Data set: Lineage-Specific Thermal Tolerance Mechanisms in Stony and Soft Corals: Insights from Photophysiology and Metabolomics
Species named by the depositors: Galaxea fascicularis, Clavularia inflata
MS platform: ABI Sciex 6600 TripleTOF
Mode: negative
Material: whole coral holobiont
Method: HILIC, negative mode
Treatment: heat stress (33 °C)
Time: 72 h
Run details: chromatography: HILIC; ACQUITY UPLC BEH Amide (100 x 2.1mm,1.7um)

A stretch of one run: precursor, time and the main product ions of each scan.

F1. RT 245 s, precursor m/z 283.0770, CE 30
```text
61.989=999
```

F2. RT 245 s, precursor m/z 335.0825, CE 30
```text
59.014=176
61.989=452
112.954=244
112.990=294
126.049=387
142.993=999
175.053=912
185.031=781
185.050=312
188.935=158
208.904=498
233.051=877
246.881=361
```

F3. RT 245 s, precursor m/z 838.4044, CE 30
```text
61.989=15
794.370=116
794.396=34
838.405=999
```

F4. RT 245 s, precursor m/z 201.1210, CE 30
```text
59.014=999
```

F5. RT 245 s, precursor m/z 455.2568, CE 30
```text
59.014=299
154.055=92
180.101=248
244.144=231
251.138=59
251.154=175
455.263=999
```

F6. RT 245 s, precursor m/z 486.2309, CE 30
```text
265.145=999
```

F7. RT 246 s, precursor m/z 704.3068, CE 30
```text
592.234=999
```

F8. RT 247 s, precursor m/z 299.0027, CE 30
```text
59.014=922
61.989=90
116.953=127
156.937=205
156.977=59
156.984=445
157.038=176
172.909=62
172.964=397
173.014=999
174.997=93
201.018=166
216.899=172
217.004=887
223.021=121
223.032=594
236.904=108
```

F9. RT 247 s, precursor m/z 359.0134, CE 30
```text
59.014=393
156.983=94
173.013=272
201.025=250
217.004=999
```

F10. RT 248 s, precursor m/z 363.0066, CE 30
```text
59.013=404
198.956=165
220.997=999
```

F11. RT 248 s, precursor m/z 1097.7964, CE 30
```text
1045.415=20
1094.351=12
1097.803=999
```

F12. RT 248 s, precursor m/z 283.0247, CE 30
```text
61.989=999
```

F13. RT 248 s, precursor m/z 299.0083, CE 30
```text
59.014=867
156.986=252
172.965=209
173.015=999
174.994=56
198.988=120
217.002=921
223.037=95
```

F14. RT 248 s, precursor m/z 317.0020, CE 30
```text
59.015=498
95.010=234
95.977=141
116.929=415
141.004=171
156.978=120
159.015=999
173.010=126
173.022=63
174.993=508
194.901=201
201.026=136
217.005=990
256.989=539
272.965=159
299.003=332
```

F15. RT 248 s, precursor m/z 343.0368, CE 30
```text
59.015=405
157.036=176
201.025=999
261.010=93
283.264=167
```

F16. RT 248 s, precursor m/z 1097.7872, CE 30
```text
1097.696=31
1097.797=999
```

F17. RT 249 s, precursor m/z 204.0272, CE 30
```text
59.014=594
60.024=999
61.991=406
```

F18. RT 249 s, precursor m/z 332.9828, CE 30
```text
96.959=83
132.982=145
173.013=110
174.994=999
217.003=371
241.002=651
```

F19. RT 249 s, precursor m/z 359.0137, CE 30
```text
59.015=430
156.982=91
173.015=309
201.025=310
217.002=999
```

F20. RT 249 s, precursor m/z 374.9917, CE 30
```text
59.015=130
173.013=397
217.003=999
312.875=49
```

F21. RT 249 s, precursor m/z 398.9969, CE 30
```text
59.014=411
61.992=169
159.014=495
217.007=999
272.967=472
299.012=740
316.976=572
316.997=381
318.911=510
336.895=655
362.947=272
```

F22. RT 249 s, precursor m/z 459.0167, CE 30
```text
159.013=145
201.028=163
216.999=762
265.137=374
298.983=497
301.025=449
317.006=307
370.914=221
372.971=999
396.884=115
396.911=343
414.970=234
```

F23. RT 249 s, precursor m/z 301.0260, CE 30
```text
59.014=999
115.025=112
142.988=51
157.032=97
159.017=760
174.998=70
201.028=257
241.003=74
248.990=50
```

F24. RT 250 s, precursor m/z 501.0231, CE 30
```text
173.017=138
201.023=265
217.002=999
359.014=587
438.897=192
```

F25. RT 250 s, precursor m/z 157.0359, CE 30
```text
59.016=999
```

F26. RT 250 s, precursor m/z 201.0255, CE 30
```text
59.014=999
```

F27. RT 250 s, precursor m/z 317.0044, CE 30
```text
59.015=834
141.009=129
159.014=958
173.013=607
174.992=754
212.952=79
216.957=80
216.999=999
256.978=130
256.994=261
298.990=281
```

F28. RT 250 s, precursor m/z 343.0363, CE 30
```text
59.014=217
157.035=208
201.026=999
283.266=328
```

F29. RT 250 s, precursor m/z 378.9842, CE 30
```text
59.014=999
220.999=682
258.960=492
```

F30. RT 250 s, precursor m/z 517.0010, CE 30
```text
217.003=999
374.996=811
```

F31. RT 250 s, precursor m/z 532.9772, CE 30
```text
216.998=452
217.004=226
470.883=999
```

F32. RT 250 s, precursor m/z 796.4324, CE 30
```text
796.442=999
```

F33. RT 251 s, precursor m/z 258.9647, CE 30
```text
59.015=228
96.961=999
```

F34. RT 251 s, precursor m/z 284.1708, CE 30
```text
59.015=509
61.988=999
202.018=157
```

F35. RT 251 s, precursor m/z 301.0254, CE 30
```text
59.015=852
159.013=999
175.001=157
201.020=449
```

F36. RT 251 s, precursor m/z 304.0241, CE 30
```text
61.989=999
```

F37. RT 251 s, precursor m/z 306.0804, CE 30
```text
61.992=118
147.044=999
```

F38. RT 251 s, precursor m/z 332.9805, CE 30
```text
59.016=298
131.000=247
174.989=999
216.999=445
232.931=198
241.005=201
254.952=138
258.915=278
296.943=223
```

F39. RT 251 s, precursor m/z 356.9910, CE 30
```text
230.952=316
256.980=999
256.990=999
```

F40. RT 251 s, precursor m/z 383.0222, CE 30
```text
59.015=136
201.023=440
301.029=999
```

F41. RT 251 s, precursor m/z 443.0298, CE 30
```text
61.989=222
159.011=711
201.020=999
```

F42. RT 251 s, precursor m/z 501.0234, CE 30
```text
201.013=192
216.996=999
359.001=343
359.017=86
```

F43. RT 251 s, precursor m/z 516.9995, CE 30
```text
173.013=200
216.999=983
374.984=999
454.895=130
```

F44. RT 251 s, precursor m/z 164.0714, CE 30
```text
72.010=999
```

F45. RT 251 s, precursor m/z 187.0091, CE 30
```text
59.013=999
59.018=500
```

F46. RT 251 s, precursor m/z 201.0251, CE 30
```text
59.014=999
```

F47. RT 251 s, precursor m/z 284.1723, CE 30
```text
59.014=709
59.018=89
61.990=999
```

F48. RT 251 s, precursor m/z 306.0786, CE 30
```text
59.017=999
```

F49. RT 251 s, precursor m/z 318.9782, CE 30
```text
59.013=156
158.964=855
161.008=688
217.001=999
```

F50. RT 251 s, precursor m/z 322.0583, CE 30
```text
104.997=999
164.075=384
```

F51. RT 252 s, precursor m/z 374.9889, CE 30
```text
59.015=121
156.983=70
173.013=218
217.002=999
274.938=60
```
